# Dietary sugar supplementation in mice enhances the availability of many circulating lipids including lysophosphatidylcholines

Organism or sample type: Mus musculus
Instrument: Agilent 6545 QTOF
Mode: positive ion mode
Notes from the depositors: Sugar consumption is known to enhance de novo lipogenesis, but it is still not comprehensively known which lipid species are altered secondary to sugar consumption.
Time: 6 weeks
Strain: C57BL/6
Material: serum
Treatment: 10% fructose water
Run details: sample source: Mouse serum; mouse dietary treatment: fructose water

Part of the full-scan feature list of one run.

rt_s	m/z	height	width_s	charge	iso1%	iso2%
82	481.3	3.1e3	2	-	-	-
83	393.2	7.5e3	2	-	-	-
83	520.3	5.7e3	3	1	27	7
83	247.1	2.2e3	4	-	-	-
83	652.4	2.1e3	6	1	32	-
83	432.3	8.8e3	3	-	-	-
83	158.1	3.5e3	6	-	-	-
83	608.4	3.1e3	5	1	31	-
84	349.2	1.1e4	3	-	-	-
84	476.3	8.1e3	5	1	20	7
84	231.1	2.0e3	7	-	-	-
85	305.2	2.0e4	3	1	16	3
85	393.2	9.7e3	3	1	19	4
85	437.2	6.9e3	4	1	22	-
85	520.3	6.6e3	3	1	23	6
85	481.3	4.8e3	3	1	20	-
85	525.3	2.6e3	5	1	19	-
85	415.3	2.2e3	6	1	28	-
85	235.2	2.1e3	5	-	-	-
85	569.3	1.7e3	5	-	-	-
85	349.2	1.6e4	2	1	13	2
85	432.3	9.1e3	3	1	26	5
85	274.1	2.6e3	6	-	-	-
85	227.0	2.3e3	4	-	-	-
85	230.1	1.9e3	5	-	-	-
86	388.3	1.0e4	6	1	20	4
86	371.2	4.0e3	6	1	30	8
86	384.8	2.5e3	3	-	-	-
86	316.2	2.5e4	3	1	16	3
86	261.1	2.1e4	3	1	11	3
86	344.2	1.0e4	5	1	17	3
86	327.2	9.5e3	5	1	17	4
86	216.1	1.9e3	3	-	-	-
87	217.1	1.7e4	3	1	8	-
87	283.2	1.4e4	4	1	14	3
87	239.1	7.2e3	3	1	13	-
87	195.1	2.8e3	4	-	-	-
87	155.1	2.1e3	3	-	-	-
87	365.2	2.0e3	3	-	-	-
87	191.1	2.3e3	9	-	-	-
91	599.4	2.6e4	3	1	30	6
92	300.2	3.3e3	4	1	13	11
92	165.1	5.8e3	6	-	-	-
92	513.4	1.8e3	4	1	35	-
93	526.4	7.8e3	4	1	25	-
93	526.9	5.4e3	4	-	-	-
93	156.1	3.0e3	5	-	-	-
93	882.6	2.8e3	4	1	49	14
93	441.8	7.8e3	4	1	18	-
94	442.3	3.9e3	5	1	9	-
95	215.1	1.9e3	5	-	-	-
96	430.2	6.1e3	8	1	25	-
98	273.2	1.8e3	7	-	-	-
103	226.2	2.0e3	2	-	-	-
103	309.2	3.4e3	5	1	19	-
104	331.2	3.0e3	7	1	23	-
105	226.2	2.7e3	3	1	17	-
107	451.2	2.2e3	10	-	-	-
108	367.3	3.7e3	7	-	-	-
108	389.3	2.7e3	4	-	-	-
108	583.9	2.2e3	7	-	-	-
108	171.1	4.1e3	4	1	8	-
108	384.3	3.6e3	6	1	23	-
108	583.4	2.9e3	9	-	-	-
113	713.4	1.9e3	5	1	44	-
114	228.2	1.7e3	6	-	-	-
115	442.3	5.1e3	7	1	24	-
115	489.3	3.1e3	2	-	-	-
117	369.2	1.5e4	7	1	21	4
117	795.3	4.0e3	6	-	-	-
117	265.1	2.4e3	7	1	16	-
118	267.1	1.3e5	7	1	13	1
118	790.4	3.5e4	6	1	39	9
118	431.2	3.0e4	9	1	23	4
118	425.1	1.3e4	8	1	23	10
118	460.3	6.2e3	4	1	33	-
118	249.1	5.2e3	8	1	21	-
118	503.3	3.5e3	7	1	28	-
118	387.2	1.2e6	7	1	23	3
118	404.2	2.0e5	7	1	19	3
118	474.3	1.4e5	8	1	23	-
118	409.2	2.1e4	9	1	23	-
118	488.3	1.9e4	9	1	26	5
118	281.1	1.9e4	8	1	15	3
119	263.1	3.0e3	8	-	-	-
119	796.3	1.8e3	7	1	34	-
120	476.3	4.6e3	9	-	-	-
123	426.3	2.1e3	7	1	28	-
124	500.4	3.5e3	8	1	31	9
127	274.3	2.5e3	7	1	18	-
134	177.0	8.8e3	335	-	-	-
135	558.4	2.4e3	8	1	37	-
137	343.3	8.1e3	5	1	20	-
138	240.2	4.1e3	5	1	14	-
142	226.3	2.2e3	7	1	22	-
145	267.1	3.1e3	8	-	-	-
145	352.9	3.4e3	176	-	-	-
148	387.2	7.6e3	8	1	19	-
148	488.3	3.0e3	7	1	35	-
149	474.3	4.5e3	8	1	26	-
149	237.1	5.3e3	7	1	17	-
149	379.2	1.7e3	7	1	24	-
154	374.9	2.0e3	247	-	-	-
154	370.3	2.0e3	8	1	32	-
155	159.0	3.8e3	323	-	-	-
157	304.3	2.6e3	9	-	-	-
158	550.9	1.8e3	194	-	-	-
162	230.2	9.3e3	9	1	15	-
164	288.3	5.3e3	7	1	21	-
166	470.3	2.3e3	8	1	28	-
167	456.3	3.1e3	7	1	26	-
168	369.2	3.8e3	8	-	-	-
169	280.2	2.5e3	6	1	22	-
169	219.2	2.0e3	7	-	-	-
171	327.1	3.3e3	7	1	24	-
181	501.4	2.2e3	9	-	-	-
185	542.3	2.0e4	7	1	29	-
189	371.3	2.0e3	5	1	30	-
195	468.3	3.1e3	8	1	31	-
197	518.3	8.5e3	7	1	25	6
198	892.5	1.8e3	12	1	56	18
199	848.5	2.0e3	11	1	51	19
203	804.5	2.1e3	11	1	54	-
205	760.5	2.0e3	11	1	54	-
207	568.3	4.5e4	7	1	26	-
207	184.1	1.9e3	8	-	-	-
215	494.3	2.6e4	9	1	24	-
216	660.5	1.9e3	10	1	39	-
218	545.3	1.2e4	8	1	18	5
218	314.3	4.0e3	10	1	22	-
218	501.4	1.8e3	15	1	41	-
219	515.4	1.9e3	18	-	-	-
219	544.3	5.0e4	7	-	-	-
220	568.3	2.9e5	8	1	28	4
220	616.5	2.5e3	6	1	33	-
223	184.1	5.0e3	12	-	-	-
223	572.4	3.3e3	3	1	31	-
224	520.3	8.9e4	7	1	22	3
229	616.2	2.4e4	11	1	34	-
229	526.3	2.5e3	8	1	34	-
230	528.4	5.0e3	9	1	29	8
233	544.3	4.3e5	8	1	28	4
233	566.3	1.9e3	7	1	38	21
234	484.4	7.1e3	8	1	27	5
238	440.4	7.7e3	8	1	25	-
239	520.3	5.1e5	3	-	-	-
242	520.3	6.0e5	5	1	26	3
242	542.3	3.3e3	7	1	30	-
243	258.3	2.0e3	16	-	-	-
243	379.3	1.9e3	8	1	25	-
244	396.3	6.4e3	7	1	22	-
246	371.2	4.0e3	7	-	-	-
246	502.3	2.1e3	8	1	29	-
248	352.3	2.4e3	8	1	26	-
248	534.3	2.0e3	9	-	-	-
249	570.4	3.5e3	8	1	37	-
249	335.3	3.5e3	7	1	21	-
251	447.2	1.8e3	9	-	-	-
253	291.3	2.7e3	7	-	-	-
257	546.4	4.0e3	8	1	34	-
265	369.1	2.1e3	8	1	26	-
268	326.4	2.9e3	10	1	26	-
269	372.3	1.7e3	9	1	26	-
270	496.3	5.9e4	7	1	20	3
271	184.1	3.6e3	8	-	-	-
277	546.4	2.7e4	7	1	26	5
277	678.5	2.2e3	10	1	36	-
277	489.2	2.7e4	9	1	28	5
277	507.3	2.1e3	10	-	-	-
278	369.2	3.5e3	9	-	-	-
278	591.4	2.4e3	10	1	29	-
278	578.3	2.3e3	9	1	20	-
280	576.3	3.5e4	9	1	33	-
280	590.3	6.5e3	9	-	-	-
280	249.1	3.0e3	9	-	-	-
280	506.3	6.4e3	9	-	-	-
282	634.5	2.4e3	10	-	-	-
283	556.4	2.3e3	15	-	-	-
287	590.4	2.5e3	9	-	-	-
293	512.4	2.3e3	15	-	-	-
293	546.4	2.4e3	9	1	34	-
295	496.3	3.5e5	9	1	24	3
296	518.3	2.3e3	7	-	-	-
296	184.1	3.1e3	9	-	-	-
299	522.4	1.6e4	8	1	28	5
300	468.4	2.3e3	16	-	-	-
304	424.4	1.8e3	15	-	-	-
308	282.3	5.7e3	32	-	-	-
308	546.4	1.7e3	7	1	32	-
310	426.4	2.6e3	9	1	31	-
311	454.3	5.3e3	7	1	29	-
317	281.2	3.0e3	10	-	-	-
318	321.2	2.1e3	10	-	-	-
322	522.4	1.8e5	8	1	22	3
325	614.5	1.9e3	23	-	-	-
328	282.3	5.5e3	23	-	-	-
334	570.5	2.1e3	24	1	35	-
341	282.3	6.1e3	12	-	-	-
344	526.4	2.0e3	27	-	-	-
344	482.4	2.3e3	13	1	36	-
351	321.2	2.0e3	8	1	30	-
361	356.4	3.0e3	14	-	-	-
374	336.3	2.5e3	9	-	-	-
383	576.3	4.8e3	6	1	31	6
383	590.3	3.2e3	7	1	34	-
390	352.3	2.2e3	12	1	29	-
402	524.4	5.5e3	7	1	32	-
433	524.4	4.6e4	7	1	23	5
445	738.4	2.2e4	3	-	-	-
446	654.3	1.6e5	7	1	29	-
446	637.3	6.7e4	7	1	28	5
446	738.4	3.4e4	2	1	36	8
446	660.3	4.0e3	7	1	18	-
447	724.4	7.3e4	6	1	34	6
447	681.3	7.5e3	7	1	36	8
447	752.4	2.0e3	7	1	38	12
448	659.3	1.2e4	7	-	-	-
448	656.3	6.9e3	7	1	18	-
448	675.3	2.6e3	8	1	42	-
453	482.3	3.5e3	7	-	-	-
460	283.3	1.8e3	43	-	-	-
476	440.4	2.3e3	2	-	-	-
479	440.4	1.9e4	2	1	31	-
481	440.4	2.0e4	4	1	29	5
485	354.3	1.8e3	7	1	27	-
510	283.3	1.9e3	35	-	-	-
531	430.4	2.3e3	6	1	35	-
555	283.3	1.9e3	37	-	-	-
569	473.4	2.8e3	7	1	28	-
613	304.3	3.4e3	8	-	-	-
614	282.3	1.9e4	11	1	16	-
614	256.3	2.9e3	12	1	17	-
614	396.9	2.3e3	66	-	-	-
614	280.3	1.8e3	7	1	27	-
614	199.0	4.6e3	542	-	-	-
614	418.9	2.1e3	132	-	-	-
615	284.3	1.0e4	6	-	-	-
616	285.3	2.1e3	6	-	-	-
632	681.5	2.0e3	7	1	18	-
636	310.3	1.8e4	7	1	23	3
637	659.5	2.0e3	7	1	47	-
642	638.0	1.8e3	7	-	-	-
643	637.5	2.5e3	6	1	33	-
649	616.0	2.0e3	5	-	-	-
649	615.5	2.4e3	6	-	-	-
655	593.4	2.0e3	8	1	37	-
657	310.3	6.3e3	8	1	23	-
661	571.4	2.4e3	6	1	29	-
661	298.3	2.1e3	7	1	27	-
661	468.4	1.8e4	6	1	29	4
667	549.4	2.3e3	7	-	-	-
673	527.4	1.7e3	7	1	32	-
696	413.3	1.9e3	5	1	25	-
696	458.4	1.9e3	6	1	31	-
702	860.7	1.7e3	7	1	55	-
710	816.6	1.8e3	6	1	51	-
711	371.3	3.8e3	5	1	24	-
711	393.3	3.5e3	6	1	25	-
718	772.6	1.9e3	6	1	47	15
726	728.6	1.9e3	7	-	-	-
737	684.6	2.0e3	6	1	37	-
738	724.4	1.9e3	3	-	-	-
739	417.2	3.6e3	5	1	22	-
740	711.4	1.9e3	2	-	-	-
742	736.4	1.2e4	5	1	42	11
742	659.3	6.4e3	7	1	5	13
743	708.4	3.1e5	6	1	37	6
743	722.4	2.0e5	6	1	37	6
743	638.3	9.1e4	5	1	29	5
743	621.3	8.2e4	5	1	28	5
743	643.3	4.2e4	6	1	30	6
743	665.3	7.2e3	6	1	36	8
743	1263.6	3.0e3	4	1	69	-
743	694.4	3.0e3	6	1	40	9
744	660.3	2.2e3	7	-	-	-
747	640.5	2.1e3	6	1	42	-
752	540.4	6.0e3	6	1	34	-
757	596.5	2.0e3	7	1	34	-
761	312.3	3.3e4	5	1	18	2
761	256.3	2.1e3	8	-	-	-
761	283.3	2.1e3	10	-	-	-
762	334.3	9.0e3	4	1	20	-
762	304.3	4.0e3	6	1	22	-
763	282.3	1.0e4	11	-	-	-
763	220.9	3.8e3	20	-	-	-
763	440.9	1.8e3	34	-	-	-
765	376.3	2.1e3	10	1	25	-
765	382.4	3.0e3	9	1	27	-
766	360.3	5.0e4	7	1	20	2
767	697.7	9.0e3	8	1	47	12
767	619.6	4.2e3	8	1	43	14
769	212.2	2.3e3	7	1	15	-
769	226.2	2.3e3	7	-	-	-
769	268.3	2.2e3	7	1	23	-
769	296.3	1.7e3	6	1	25	-
770	338.3	8.3e5	7	1	22	2
770	675.7	4.1e5	6	1	50	9
770	321.3	1.0e4	7	1	23	-
770	303.3	2.4e3	7	1	25	-
770	156.1	2.2e3	7	-	-	-
770	240.2	2.1e3	7	-	-	-
770	552.5	2.1e3	6	1	35	-
770	170.2	2.1e3	7	-	-	-
770	254.2	2.4e3	7	-	-	-
770	198.2	2.4e3	7	1	17	-
770	184.2	2.2e3	7	-	-	-
792	338.3	2.7e5	6	1	18	2
792	321.3	3.3e3	6	1	25	-
793	675.7	7.0e4	5	1	39	8
793	360.3	6.5e3	6	1	27	-
793	697.7	2.5e3	7	1	48	14
793	242.9	2.0e3	260	-	-	-
793	619.6	1.9e3	8	1	50	17
797	642.4	3.3e3	6	1	44	-
798	712.5	2.5e3	6	1	50	13
815	506.4	1.8e3	24	-	-	-
852	801.6	1.1e4	5	1	50	14
852	822.5	6.7e3	6	1	53	18
875	804.6	2.4e3	6	1	52	-
889	340.4	7.3e4	5	1	20	2
889	679.7	7.8e3	5	1	54	11
889	638.4	2.0e3	5	1	45	-
890	705.7	2.8e3	5	1	57	-
890	366.4	1.7e4	5	1	26	-
892	568.5	3.2e3	2	-	-	-
894	568.5	3.5e3	4	1	37	-
895	830.6	2.2e3	13	1	58	-
896	469.4	1.8e3	6	-	-	-
896	429.4	4.6e3	7	1	33	-
898	522.5	2.1e3	6	1	38	-
898	740.5	2.7e3	6	1	49	16
898	670.5	2.3e3	5	1	49	-
899	780.6	2.1e3	9	1	45	17
911	366.4	3.8e3	7	1	28	-
915	780.6	1.2e4	7	1	42	-
918	806.6	7.0e3	7	1	45	17
918	756.6	6.1e3	15	1	40	12
923	318.3	1.8e3	7	1	23	-
930	782.6	5.4e3	9	1	49	14
942	756.6	3.3e3	10	1	49	17
944	703.6	1.3e4	3	-	-	-
945	725.6	3.9e3	4	1	41	9
946	704.6	5.5e3	5	1	21	8
949	806.6	1.1e6	6	1	48	13
949	828.6	1.1e5	9	1	42	8
949	1612.1	9.1e3	4	1	101	-
949	896.5	5.0e3	11	-	-	-
949	1634.1	4.1e3	6	1	122	-
949	1231.3	2.2e3	6	-	-	-
950	829.1	4.6e3	8	1	23	-
950	1231.8	3.5e3	5	1	48	-
950	1232.3	3.0e3	5	1	21	-
951	1004.5	2.8e3	11	1	50	-
951	844.5	5.5e3	11	1	52	-
953	913.5	2.8e3	13	1	50	19
953	897.5	2.6e3	11	-	-	-
955	832.6	3.4e4	2	-	-	-
958	738.6	2.0e3	5	1	45	-
959	832.6	7.4e4	4	-	-	-
959	854.6	1.2e4	7	1	48	13
965	832.6	7.9e4	5	1	46	10
966	806.6	7.9e4	5	1	43	-
966	909.5	2.5e4	6	1	40	11
966	931.5	1.9e3	7	1	51	23
966	732.6	1.6e4	5	1	40	9
967	974.7	4.8e3	5	1	55	16
967	988.7	2.3e3	5	1	53	21
967	786.6	1.8e3	3	1	21	-
968	904.6	9.6e4	5	1	43	9
968	627.5	7.6e4	5	1	36	6
968	887.6	4.8e4	5	1	44	11
968	765.5	2.7e3	6	1	34	17
969	782.6	1.6e6	6	1	46	12
970	764.5	5.7e3	6	-	-	-
970	1564.1	1.7e4	4	1	95	-
973	804.6	7.1e4	6	1	39	-
973	805.1	2.6e3	5	-	-	-
973	980.5	1.8e3	7	1	38	-
974	820.5	4.0e3	5	1	44	21
974	872.5	3.6e3	5	1	41	13
977	603.5	1.8e3	6	1	38	-
978	830.6	1.1e4	8	1	46	-
980	808.6	1.4e5	8	1	44	8
980	722.6	3.6e3	7	1	45	-
980	956.5	2.1e3	11	1	56	-
981	700.6	4.1e3	6	1	44	11
982	1566.1	2.0e3	5	1	98	-
983	758.6	1.3e6	7	1	44	10
983	1516.1	1.5e4	5	1	89	-
983	1538.1	5.1e3	6	1	101	-
983	1159.3	2.3e3	6	1	106	26
983	770.1	1.9e3	8	1	19	-
983	769.6	1.8e3	8	-	-	-
984	1159.8	3.1e3	7	1	40	-
985	780.6	9.3e4	10	1	39	-
985	796.5	4.8e3	11	-	-	-
985	781.1	4.4e3	9	1	22	-
986	848.5	5.5e3	12	1	42	13
986	865.5	2.3e3	18	1	49	-
986	797.5	2.0e3	12	-	-	-
